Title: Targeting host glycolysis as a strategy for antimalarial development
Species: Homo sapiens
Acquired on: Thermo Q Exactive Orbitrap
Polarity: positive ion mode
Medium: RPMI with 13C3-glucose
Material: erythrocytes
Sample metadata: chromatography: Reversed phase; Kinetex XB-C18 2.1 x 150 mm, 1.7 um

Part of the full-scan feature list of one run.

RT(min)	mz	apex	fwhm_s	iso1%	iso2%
1.41	657.827	8.0e5	7	-	-
1.41	232.956	7.3e5	7	-	-
1.41	154.994	7.2e5	7	-	-
1.41	78.014	5.5e5	4	-	-
1.41	310.969	4.7e5	6	-	-
1.41	157.515	4.7e5	6	-	-
1.42	721.000	1.1e6	4	-	-
1.42	209.965	1.0e6	7	-	-
1.42	146.986	1.0e6	9	-	-
1.42	213.963	6.3e5	6	-	-
1.42	277.950	5.3e5	3	-	-
1.43	79.022	3.3e9	8	-	-
1.45	81.026	8.0e6	11	-	-
1.45	82.021	4.1e6	23	12	-
1.45	138.000	9.2e5	9	-	-
1.45	88.077	6.1e5	2	-	-
1.45	657.868	4.4e5	6	-	-
1.46	74.061	3.3e6	7	-	-
1.46	240.988	1.0e6	13	-	-
1.46	265.931	5.8e5	6	-	-
1.46	258.961	5.7e5	7	-	-
1.46	167.954	4.9e5	2	-	-
1.47	273.963	3.5e6	11	-	-
1.47	245.968	1.6e6	7	-	-
1.47	263.934	1.5e6	7	-	-
1.47	161.027	5.2e5	7	-	-
1.47	275.959	4.7e5	7	-	-
1.47	87.092	4.2e5	2	-	-
1.48	81.018	1.6e8	10	-	-
1.48	80.021	2.8e7	10	-	-
1.48	134.045	1.2e7	6	4	-
1.48	79.029	2.0e6	13	-	-
1.48	88.040	1.5e6	8	-	-
1.48	116.035	1.3e6	7	-	-
1.48	178.946	7.7e5	8	-	-
1.48	473.120	7.6e5	7	-	-
1.48	720.671	7.2e5	4	-	-
1.48	74.025	5.6e5	6	-	-
1.48	79.044	4.1e5	4	-	-
1.49	65.995	1.1e6	23	-	-
1.49	83.017	8.5e5	20	-	-
1.49	107.001	6.7e5	13	-	-
1.49	755.001	5.1e5	3	-	-
1.49	191.049	4.8e5	2	-	-
1.50	301.958	1.8e6	16	-	-
1.50	79.041	1.1e6	11	-	-
1.51	79.003	1.1e6	4	-	-
1.51	841.499	8.6e5	3	-	-
1.52	123.056	7.8e6	3	7	-
1.52	79.036	8.5e5	11	-	-
1.53	132.102	1.2e7	8	7	-
1.53	182.081	1.8e6	4	-	-
1.53	136.076	6.8e5	7	-	-
1.54	86.097	4.3e6	10	-	-
1.54	165.055	4.6e5	3	-	-
1.56	162.974	6.2e5	28	-	-
1.57	721.383	6.6e5	4	-	-
1.59	79.022	2.4e9	3	-	-
1.59	118.508	5.4e5	10	-	-
1.60	757.203	5.6e5	6	-	-
1.60	757.301	4.7e5	3	-	-
1.60	338.102	4.1e5	7	-	-
1.61	93.038	7.8e5	11	-	-
1.61	88.507	4.6e5	48	-	-
1.62	79.022	1.9e9	3	-	-
1.64	81.018	1.1e8	3	-	-
1.64	80.021	1.8e7	17	-	-
1.65	132.102	7.3e6	6	-	-
1.65	320.091	3.4e6	4	10	-
1.65	91.022	6.2e5	16	-	-
1.65	233.059	4.0e5	13	-	-
1.66	330.073	2.2e6	16	-	-
1.66	179.049	8.5e5	13	-	-
1.66	290.135	4.9e5	12	-	-
1.67	79.022	1.9e9	2	-	-
1.69	308.091	4.7e7	16	11	5
1.69	721.289	4.2e5	4	-	-
1.70	615.175	7.9e5	11	-	-
1.70	346.047	6.3e5	13	-	-
1.72	114.092	2.6e6	24	-	-
1.73	79.022	1.8e9	9	2	-
1.76	267.970	5.5e5	15	-	-
1.76	757.304	4.0e5	6	-	-
1.77	81.018	8.7e7	7	-	-
1.77	79.027	2.3e6	8	-	-
1.78	79.025	9.8e6	3	-	-
1.81	114.092	2.7e6	7	-	-
1.81	233.982	6.1e5	12	-	-
1.82	149.024	4.2e6	58	-	-
1.82	113.964	1.7e6	21	-	-
1.82	348.071	6.1e5	14	-	-
1.84	81.018	7.4e7	6	-	-
1.86	79.022	1.3e9	4	-	-
1.87	114.092	2.5e6	3	-	-
1.87	188.071	4.8e5	26	-	-
1.88	114.055	8.2e5	38	-	-
1.91	79.022	1.1e9	4	-	-
1.92	81.018	4.7e7	3	-	-
1.93	80.021	9.2e6	15	-	-
1.95	115.964	7.0e5	3	-	-
